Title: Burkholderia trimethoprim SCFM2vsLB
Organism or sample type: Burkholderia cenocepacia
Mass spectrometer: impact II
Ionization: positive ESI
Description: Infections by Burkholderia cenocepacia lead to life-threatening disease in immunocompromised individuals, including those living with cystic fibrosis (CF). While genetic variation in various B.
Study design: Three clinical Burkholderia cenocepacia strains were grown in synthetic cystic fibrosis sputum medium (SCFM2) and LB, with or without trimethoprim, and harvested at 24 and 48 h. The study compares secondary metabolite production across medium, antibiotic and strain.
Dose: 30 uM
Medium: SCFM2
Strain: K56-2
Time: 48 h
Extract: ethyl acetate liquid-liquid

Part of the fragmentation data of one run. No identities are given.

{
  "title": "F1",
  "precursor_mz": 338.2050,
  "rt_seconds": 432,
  "peaks": [[108.0423, 214], [122.0576, 48], [164.1050, 384], [221.1390, 560], [253.1290, 342], [265.1525, 999], [308.2077, 193], [338.2053, 235]]
}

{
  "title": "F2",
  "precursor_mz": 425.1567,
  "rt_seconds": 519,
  "peaks": [[120.0809, 264], [172.0427, 75], [233.1648, 107], [423.1989, 51], [425.1567, 999]]
}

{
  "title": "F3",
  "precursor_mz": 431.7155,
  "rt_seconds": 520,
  "peaks": [[70.0651, 288], [120.0810, 501], [130.0653, 625], [133.0609, 271], [159.0919, 999], [170.0602, 370], [256.1448, 600], [284.1393, 243], [302.1136, 550], [319.1401, 884]]
}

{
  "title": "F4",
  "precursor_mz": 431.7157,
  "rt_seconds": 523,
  "peaks": [[70.0651, 241], [120.0813, 488], [130.0658, 512], [133.0612, 255], [159.0920, 999], [170.0606, 370], [233.1655, 288], [256.1453, 659], [302.1143, 594], [319.1409, 917]]
}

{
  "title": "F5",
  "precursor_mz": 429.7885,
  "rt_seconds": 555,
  "peaks": [[86.0602, 191], [100.0757, 103], [157.1461, 493], [227.2123, 223], [244.2151, 999], [282.1607, 114], [300.1739, 89], [312.1596, 268], [330.1716, 312], [348.1798, 187]]
}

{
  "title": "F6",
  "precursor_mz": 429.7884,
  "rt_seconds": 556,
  "peaks": [[86.0602, 186], [100.0761, 117], [157.1462, 501], [227.2118, 236], [244.2147, 999], [282.1609, 140], [300.1723, 124], [312.1597, 313], [330.1693, 282], [348.1786, 139]]
}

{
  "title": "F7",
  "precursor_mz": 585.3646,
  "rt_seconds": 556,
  "peaks": [[198.0673, 54], [212.0951, 65], [230.0586, 62], [282.1628, 221], [300.1718, 167], [312.1598, 569], [313.1622, 99], [330.1700, 614], [348.1819, 265], [555.3658, 999]]
}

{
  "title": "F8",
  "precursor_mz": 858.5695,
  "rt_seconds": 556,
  "peaks": [[312.1599, 389], [330.1701, 315], [348.1814, 120], [384.2039, 83], [397.2121, 131], [399.2292, 58], [468.2970, 61], [512.3120, 448], [555.3666, 261], [585.3639, 999]]
}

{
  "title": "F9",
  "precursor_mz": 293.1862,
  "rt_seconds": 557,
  "peaks": [[108.0418, 270], [122.0576, 191], [150.0888, 71], [179.1280, 999], [194.1147, 63], [211.1179, 520], [223.1418, 956], [240.1800, 85], [249.1855, 71], [266.1963, 377]]
}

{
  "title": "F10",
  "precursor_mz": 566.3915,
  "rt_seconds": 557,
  "peaks": [[95.0342, 53], [108.0417, 32], [157.1462, 58], [179.1282, 265], [211.1181, 133], [223.1419, 249], [244.2147, 145], [266.1968, 112], [296.1945, 999]]
}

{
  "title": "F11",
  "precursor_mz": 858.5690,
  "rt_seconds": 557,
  "peaks": [[312.1599, 537], [330.1707, 427], [348.1817, 161], [384.2058, 118], [397.2129, 172], [399.2293, 81], [468.2998, 82], [512.3128, 533], [555.3674, 302], [585.3640, 999]]
}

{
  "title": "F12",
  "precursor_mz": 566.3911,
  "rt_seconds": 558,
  "peaks": [[95.0342, 51], [157.1461, 37], [179.1282, 248], [211.1184, 119], [223.1421, 224], [244.2148, 96], [266.1965, 114], [296.1948, 999]]
}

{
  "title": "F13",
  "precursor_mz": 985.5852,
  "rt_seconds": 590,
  "peaks": [[159.0918, 223], [225.1603, 54], [270.1818, 333], [272.1765, 138], [300.1713, 197], [318.1813, 200], [369.2502, 113], [399.2409, 81], [470.2747, 64], [985.5845, 999]]
}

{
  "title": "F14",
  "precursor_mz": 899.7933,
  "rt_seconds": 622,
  "peaks": [[72.0807, 47], [115.0868, 162], [136.0760, 174], [159.0917, 61], [256.1448, 31], [284.1392, 31], [674.8455, 999], [693.8205, 38]]
}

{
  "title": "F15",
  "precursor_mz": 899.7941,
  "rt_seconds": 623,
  "peaks": [[72.0808, 50], [86.0962, 31], [115.0867, 195], [130.0648, 48], [136.0757, 181], [159.0919, 77], [284.1393, 44], [660.8497, 33], [666.3310, 32], [674.8448, 999]]
}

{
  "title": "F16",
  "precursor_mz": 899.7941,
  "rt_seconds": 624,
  "peaks": [[72.0807, 43], [115.0865, 177], [136.0757, 153], [159.0922, 61], [284.1397, 31], [674.8443, 999]]
}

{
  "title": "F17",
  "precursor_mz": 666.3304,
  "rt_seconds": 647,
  "peaks": [[70.0651, 44], [120.0812, 180], [136.0757, 132], [233.1660, 46], [666.3319, 999]]
}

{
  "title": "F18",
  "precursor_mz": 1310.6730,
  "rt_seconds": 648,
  "peaks": [[1309.6740, 999], [1310.1692, 24], [1310.6768, 840], [1311.1664, 15]]
}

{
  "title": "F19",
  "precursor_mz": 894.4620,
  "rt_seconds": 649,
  "peaks": [[72.0807, 42], [115.0867, 195], [130.0656, 200], [159.0928, 261], [214.1551, 42], [256.1440, 40], [284.1409, 48], [655.3429, 227], [686.3546, 999]]
}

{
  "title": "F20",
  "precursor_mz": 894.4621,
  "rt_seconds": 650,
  "peaks": [[72.0810, 43], [115.0864, 207], [130.0656, 131], [159.0921, 279], [214.1554, 45], [256.1449, 38], [284.1401, 51], [472.2925, 34], [655.8412, 243], [686.3532, 999]]
}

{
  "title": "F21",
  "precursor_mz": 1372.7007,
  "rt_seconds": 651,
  "peaks": [[1309.6733, 25], [1372.7017, 999]]
}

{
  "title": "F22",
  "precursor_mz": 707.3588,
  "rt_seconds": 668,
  "peaks": [[70.0648, 165], [112.0759, 237], [120.0808, 303], [130.0651, 327], [159.0921, 650], [242.1876, 126], [284.1410, 115], [658.3251, 52], [693.8624, 61], [707.3597, 999]]
}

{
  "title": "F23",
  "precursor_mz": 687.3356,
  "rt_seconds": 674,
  "peaks": [[70.0655, 116], [86.0960, 55], [120.0813, 189], [136.0758, 210], [242.1865, 56], [678.8203, 96], [687.3354, 999]]
}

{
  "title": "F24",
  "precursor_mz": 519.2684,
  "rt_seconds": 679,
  "peaks": [[84.0441, 78], [95.0851, 41], [98.0598, 30], [126.0552, 318], [138.0554, 606], [168.0660, 167], [204.0870, 999], [519.2695, 456]]
}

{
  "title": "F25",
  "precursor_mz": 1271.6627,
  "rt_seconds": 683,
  "peaks": [[1270.6586, 999], [1271.6611, 823]]
}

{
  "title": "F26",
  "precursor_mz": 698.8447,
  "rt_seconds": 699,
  "peaks": [[70.0653, 100], [86.0961, 54], [130.0654, 151], [159.0915, 271], [698.8428, 999]]
}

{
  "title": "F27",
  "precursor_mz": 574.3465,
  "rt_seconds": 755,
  "peaks": [[95.0344, 41], [179.1281, 119], [223.1423, 134], [296.1942, 475], [301.1416, 999]]
}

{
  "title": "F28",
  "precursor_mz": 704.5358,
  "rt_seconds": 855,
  "peaks": [[237.1431, 124], [362.2582, 266], [365.2665, 999], [533.3949, 271]]
}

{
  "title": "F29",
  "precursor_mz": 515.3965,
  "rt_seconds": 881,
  "peaks": [[95.0861, 63], [112.0282, 313], [131.0015, 173], [231.1433, 475], [240.1498, 61], [295.1942, 225], [313.2042, 175], [350.2580, 999], [387.2422, 219], [515.3959, 398]]
}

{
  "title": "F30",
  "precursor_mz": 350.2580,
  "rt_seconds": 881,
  "peaks": [[71.0857, 57], [95.0858, 75], [112.0280, 359], [131.0017, 736], [295.1951, 495], [313.2057, 432], [331.2162, 274], [350.2579, 999]]
}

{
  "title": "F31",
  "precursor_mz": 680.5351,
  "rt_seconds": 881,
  "peaks": [[231.1432, 95], [350.2581, 572], [353.2660, 999], [515.3958, 245]]
}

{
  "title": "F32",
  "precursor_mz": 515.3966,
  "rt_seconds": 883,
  "peaks": [[112.0282, 336], [131.0017, 146], [223.0491, 282], [231.1433, 447], [295.1945, 228], [313.2054, 163], [331.2157, 75], [350.2576, 999], [387.2418, 211], [515.3951, 373]]
}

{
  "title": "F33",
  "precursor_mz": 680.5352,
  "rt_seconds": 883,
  "peaks": [[231.1431, 88], [350.2579, 566], [353.2659, 999], [515.3956, 221]]
}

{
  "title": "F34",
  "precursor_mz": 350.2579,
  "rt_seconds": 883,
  "peaks": [[81.0689, 61], [95.0852, 99], [112.0278, 236], [131.0017, 702], [295.1941, 433], [313.2046, 293], [331.2163, 240], [350.2568, 999]]
}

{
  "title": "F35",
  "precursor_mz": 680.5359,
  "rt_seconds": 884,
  "peaks": [[231.1432, 105], [350.2584, 597], [353.2661, 999], [515.3948, 268]]
}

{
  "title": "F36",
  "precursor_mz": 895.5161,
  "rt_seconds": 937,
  "peaks": [[234.1830, 112], [250.1779, 76], [265.1880, 142], [337.1172, 167], [355.1286, 51], [368.1232, 88], [895.5115, 999]]
}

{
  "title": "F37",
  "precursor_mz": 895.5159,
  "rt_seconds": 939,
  "peaks": [[178.1214, 62], [234.1839, 74], [250.1784, 122], [336.1104, 173], [354.1228, 51], [368.1220, 90], [895.5143, 999]]
}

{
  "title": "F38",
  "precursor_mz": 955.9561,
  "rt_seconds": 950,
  "peaks": [[581.2438, 300], [637.3050, 999]]
}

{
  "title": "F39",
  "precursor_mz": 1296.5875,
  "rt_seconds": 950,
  "peaks": [[637.3047, 81], [659.2869, 999], [660.2904, 361], [977.9357, 145], [1293.5803, 85], [1294.0892, 73], [1294.5895, 60], [1296.5857, 352]]
}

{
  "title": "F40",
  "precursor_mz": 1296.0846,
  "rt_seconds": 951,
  "peaks": [[637.3066, 72], [659.2880, 999], [660.2909, 371], [661.2943, 75], [977.9370, 156], [1293.5873, 64], [1294.0989, 36]]
}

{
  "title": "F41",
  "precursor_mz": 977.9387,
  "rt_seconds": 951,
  "peaks": [[637.3065, 88], [659.2882, 999], [660.2915, 343], [975.4473, 50], [977.9381, 579]]
}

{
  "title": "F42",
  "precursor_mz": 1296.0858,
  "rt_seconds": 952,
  "peaks": [[637.3059, 48], [659.2879, 999], [660.2914, 347], [661.2944, 72], [977.9370, 133]]
}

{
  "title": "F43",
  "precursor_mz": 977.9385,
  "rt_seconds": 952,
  "peaks": [[637.3050, 66], [659.2872, 999], [660.2911, 361], [974.9384, 36], [977.9377, 642]]
}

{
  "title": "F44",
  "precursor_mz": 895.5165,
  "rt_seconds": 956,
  "peaks": [[234.1835, 92], [238.0506, 60], [250.1778, 92], [254.0464, 42], [256.0612, 62], [265.1883, 123], [337.1191, 154], [354.1212, 56], [368.1249, 91], [895.5146, 999]]
}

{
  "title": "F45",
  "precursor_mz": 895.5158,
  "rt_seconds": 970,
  "peaks": [[234.1830, 96], [237.0420, 57], [256.0600, 84], [265.1892, 119], [337.1184, 161], [352.1279, 48], [368.1232, 63], [385.1257, 50], [893.5094, 104], [895.5128, 999]]
}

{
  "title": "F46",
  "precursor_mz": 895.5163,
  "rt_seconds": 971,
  "peaks": [[178.1198, 45], [234.1831, 73], [250.1790, 120], [265.1887, 131], [294.1798, 50], [336.1108, 166], [366.1088, 66], [368.1234, 87], [895.5130, 999]]
}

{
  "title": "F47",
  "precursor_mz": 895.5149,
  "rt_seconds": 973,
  "peaks": [[178.1208, 52], [234.1828, 100], [248.1617, 89], [265.1897, 109], [336.1102, 169], [355.1293, 76], [368.1236, 89], [895.5139, 999]]
}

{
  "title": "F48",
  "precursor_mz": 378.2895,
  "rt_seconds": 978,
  "peaks": [[95.0857, 245], [112.0282, 499], [131.0016, 999], [323.2253, 693], [341.2369, 539], [378.2878, 927]]
}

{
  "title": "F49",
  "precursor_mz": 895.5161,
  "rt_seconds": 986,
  "peaks": [[198.9904, 56], [234.1827, 118], [238.0504, 72], [250.1781, 106], [256.0617, 75], [265.1894, 112], [337.1199, 179], [368.1235, 94], [893.5106, 105], [895.5139, 999]]
}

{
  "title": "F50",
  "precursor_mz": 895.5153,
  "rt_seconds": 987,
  "peaks": [[178.1197, 66], [234.1839, 112], [250.1786, 117], [265.1898, 123], [322.1062, 43], [336.1094, 176], [355.1287, 57], [368.1243, 99], [893.5040, 92], [895.5115, 999]]
}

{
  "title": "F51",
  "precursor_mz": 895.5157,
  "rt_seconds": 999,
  "peaks": [[234.1833, 142], [250.1779, 153], [256.0611, 102], [265.1892, 175], [294.1786, 89], [337.1184, 262], [355.1281, 87], [368.1243, 120], [893.5081, 109], [895.5132, 999]]
}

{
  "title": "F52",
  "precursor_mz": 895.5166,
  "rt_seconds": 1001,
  "peaks": [[234.1836, 141], [237.0420, 85], [250.1780, 120], [256.0625, 88], [265.1886, 165], [294.1786, 86], [337.1171, 232], [368.1234, 95], [893.5039, 117], [895.5118, 999]]
}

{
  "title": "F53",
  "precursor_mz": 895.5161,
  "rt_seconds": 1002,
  "peaks": [[234.1827, 140], [238.0494, 90], [250.1776, 129], [256.0604, 107], [265.1885, 161], [337.1176, 224], [366.1072, 66], [368.1232, 96], [893.5018, 115], [895.5111, 999]]
}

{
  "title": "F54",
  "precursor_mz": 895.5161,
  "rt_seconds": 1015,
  "peaks": [[234.1832, 119], [238.0502, 100], [248.1629, 116], [250.1784, 131], [256.0609, 110], [265.1890, 159], [336.1107, 246], [368.1245, 139], [893.5024, 196], [895.5145, 999]]
}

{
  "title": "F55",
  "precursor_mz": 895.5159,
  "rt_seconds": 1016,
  "peaks": [[232.1678, 90], [234.1837, 125], [248.1639, 122], [250.1780, 158], [256.0616, 118], [265.1897, 144], [336.1112, 254], [368.1245, 123], [893.5027, 196], [895.5132, 999]]
}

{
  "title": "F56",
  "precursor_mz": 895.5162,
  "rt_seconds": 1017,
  "peaks": [[234.1837, 129], [237.0429, 90], [250.1782, 150], [256.0606, 94], [265.1880, 150], [294.1793, 92], [336.1114, 288], [368.1248, 119], [893.5031, 190], [895.5145, 999]]
}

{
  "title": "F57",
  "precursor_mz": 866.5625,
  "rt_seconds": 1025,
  "peaks": [[212.2007, 69], [283.1206, 102], [326.1754, 127], [356.1735, 369], [425.2307, 167], [443.2419, 83], [611.3673, 146], [680.4249, 213], [793.5082, 63], [866.5598, 999]]
}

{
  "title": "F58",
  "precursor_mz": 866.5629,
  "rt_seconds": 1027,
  "peaks": [[212.2013, 81], [234.1833, 58], [283.1205, 129], [326.1761, 159], [356.1740, 476], [425.2318, 172], [443.2421, 106], [611.3680, 146], [680.4267, 195], [866.5606, 999]]
}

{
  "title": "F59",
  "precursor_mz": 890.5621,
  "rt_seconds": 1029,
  "peaks": [[212.2012, 75], [234.1823, 174], [250.1779, 148], [265.1903, 114], [297.1262, 91], [337.1205, 134], [355.1295, 72], [368.1241, 83], [540.3332, 216], [600.3281, 999]]
}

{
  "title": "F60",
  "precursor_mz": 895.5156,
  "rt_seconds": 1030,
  "peaks": [[232.1678, 95], [234.1834, 158], [238.0507, 99], [248.1623, 114], [250.1786, 156], [256.0608, 102], [265.1890, 182], [337.1180, 320], [368.1254, 154], [895.5145, 999]]
}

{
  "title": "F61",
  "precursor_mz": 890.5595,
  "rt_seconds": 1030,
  "peaks": [[178.1209, 78], [234.1835, 117], [250.1779, 85], [265.1881, 81], [297.1270, 62], [336.1120, 125], [338.1276, 120], [368.1233, 56], [540.3336, 196], [600.3282, 999]]
}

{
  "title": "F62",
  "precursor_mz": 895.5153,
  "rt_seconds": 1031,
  "peaks": [[234.1833, 130], [237.0426, 89], [238.0499, 102], [248.1625, 99], [250.1780, 154], [256.0605, 102], [265.1891, 169], [336.1109, 296], [368.1246, 161], [895.5150, 999]]
}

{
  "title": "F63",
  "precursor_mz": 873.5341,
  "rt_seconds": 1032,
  "peaks": [[212.2016, 65], [283.1225, 62], [297.1258, 103], [299.1425, 62], [329.1168, 58], [413.2208, 59], [492.3259, 59], [540.3337, 127], [570.3314, 62], [600.3281, 999]]
}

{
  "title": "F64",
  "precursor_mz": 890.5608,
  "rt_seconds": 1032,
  "peaks": [[212.2021, 66], [234.1830, 84], [250.1775, 77], [265.1884, 90], [297.1252, 84], [299.1421, 72], [336.1121, 134], [368.1248, 60], [540.3335, 205], [600.3294, 999]]
}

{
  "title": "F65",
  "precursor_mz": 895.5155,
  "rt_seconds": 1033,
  "peaks": [[234.1832, 144], [238.0499, 105], [248.1623, 107], [250.1779, 156], [256.0602, 101], [265.1886, 190], [336.1107, 322], [351.1225, 98], [368.1243, 155], [895.5137, 999]]
}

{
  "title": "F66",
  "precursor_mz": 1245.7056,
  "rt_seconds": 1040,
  "peaks": [[786.3678, 79], [972.5005, 349], [1015.5449, 72], [1057.5538, 55], [1243.6899, 198], [1245.7042, 999]]
}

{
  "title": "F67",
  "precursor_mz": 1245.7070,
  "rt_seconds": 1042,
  "peaks": [[786.3652, 91], [899.4457, 42], [972.5012, 400], [1015.5402, 67], [1058.5626, 33], [1243.6882, 188], [1245.7043, 999]]
}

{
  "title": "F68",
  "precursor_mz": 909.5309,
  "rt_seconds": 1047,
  "peaks": [[234.1824, 83], [238.0500, 78], [250.1778, 57], [256.0619, 75], [265.1902, 66], [336.1138, 139], [351.1292, 82], [368.1237, 73], [907.5166, 129], [909.5295, 999]]
}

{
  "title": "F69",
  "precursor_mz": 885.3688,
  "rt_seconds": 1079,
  "peaks": [[119.0859, 999], [377.0556, 100], [495.1338, 52], [649.2098, 83], [689.2448, 84], [767.2897, 67], [807.3187, 74], [885.3653, 865]]
}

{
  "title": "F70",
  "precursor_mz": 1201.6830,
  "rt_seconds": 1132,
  "peaks": [[760.3505, 40], [829.4048, 125], [1015.5420, 353], [1128.6294, 75], [1201.6803, 999]]
}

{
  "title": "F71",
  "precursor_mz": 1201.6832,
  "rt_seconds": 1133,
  "peaks": [[760.3494, 49], [829.4070, 128], [1015.5430, 353], [1128.6277, 95], [1130.6283, 60], [1201.6791, 999]]
}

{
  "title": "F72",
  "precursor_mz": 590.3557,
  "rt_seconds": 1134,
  "peaks": [[86.0607, 73], [114.0915, 50], [157.1469, 357], [189.1363, 54], [212.2018, 44], [227.2122, 165], [244.2151, 999], [453.7512, 37], [504.2239, 105]]
}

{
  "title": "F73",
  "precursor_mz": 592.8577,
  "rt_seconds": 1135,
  "peaks": [[73.0526, 42], [86.0598, 98], [114.0915, 67], [157.1463, 507], [212.2021, 48], [227.2122, 205], [244.2147, 999], [505.2265, 63], [508.2265, 51]]
}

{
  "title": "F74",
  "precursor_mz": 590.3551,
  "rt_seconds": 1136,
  "peaks": [[73.0524, 42], [86.0610, 84], [114.0923, 74], [157.1467, 389], [212.2007, 39], [227.2125, 170], [244.2151, 999], [504.2252, 87], [534.2216, 56]]
}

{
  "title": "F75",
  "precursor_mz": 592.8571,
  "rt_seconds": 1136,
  "peaks": [[86.0605, 72], [100.0763, 36], [114.0915, 56], [127.1126, 36], [157.1465, 431], [201.1607, 36], [227.2124, 180], [244.2153, 999], [504.2265, 63], [506.2266, 60]]
}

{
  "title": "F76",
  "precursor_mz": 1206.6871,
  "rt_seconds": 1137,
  "peaks": [[491.1482, 32], [831.4108, 96], [833.4116, 121], [1017.5469, 237], [1019.5446, 291], [1132.6285, 80], [1203.6825, 999]]
}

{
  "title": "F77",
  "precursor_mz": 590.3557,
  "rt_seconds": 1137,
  "peaks": [[73.0521, 36], [86.0605, 62], [114.0916, 53], [157.1467, 340], [227.2124, 150], [244.2153, 999], [274.2133, 79], [453.7520, 40], [504.2256, 92], [534.2239, 49]]
}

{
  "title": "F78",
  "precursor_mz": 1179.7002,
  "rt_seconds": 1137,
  "peaks": [[534.2243, 100], [574.3038, 36], [604.3008, 97], [642.3538, 46], [690.3612, 403], [720.3594, 76], [828.4884, 35], [876.4949, 67], [906.4935, 999]]
}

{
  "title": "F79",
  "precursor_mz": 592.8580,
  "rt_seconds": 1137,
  "peaks": [[86.0604, 59], [114.0915, 47], [157.1466, 350], [212.2018, 41], [227.2122, 159], [244.2150, 999], [274.2131, 71], [504.2243, 58], [506.2278, 61], [508.2264, 44]]
}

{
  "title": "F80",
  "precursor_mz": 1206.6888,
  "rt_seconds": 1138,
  "peaks": [[831.4138, 113], [833.4120, 123], [946.4935, 47], [1017.5479, 265], [1019.5489, 313], [1130.6317, 70], [1132.6375, 66], [1203.6852, 999]]
}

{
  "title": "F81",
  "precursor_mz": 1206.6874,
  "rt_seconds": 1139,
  "peaks": [[762.3541, 50], [764.3531, 55], [831.4088, 130], [833.4095, 147], [946.4935, 54], [1017.5457, 293], [1019.5433, 350], [1130.6302, 66], [1132.6263, 71], [1203.6810, 999]]
}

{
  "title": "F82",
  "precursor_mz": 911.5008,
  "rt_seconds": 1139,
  "peaks": [[437.1681, 180], [439.1693, 190], [506.2258, 615], [508.2256, 819], [536.2234, 605], [538.2239, 758], [646.3532, 182], [878.4954, 595], [880.4980, 629], [908.4943, 999]]
}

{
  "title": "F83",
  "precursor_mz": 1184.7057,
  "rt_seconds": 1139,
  "peaks": [[536.2232, 111], [538.2250, 130], [606.3030, 81], [608.3008, 102], [692.3624, 361], [694.3616, 435], [724.3602, 78], [878.4965, 82], [908.4952, 920], [910.4952, 999]]
}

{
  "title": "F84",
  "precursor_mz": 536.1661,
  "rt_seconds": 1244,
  "peaks": [[73.0466, 323], [147.0657, 483], [149.0450, 457], [221.0847, 132], [281.0511, 999], [299.0618, 722], [344.9766, 122], [503.1062, 264], [519.1395, 151], [536.1637, 142]]
}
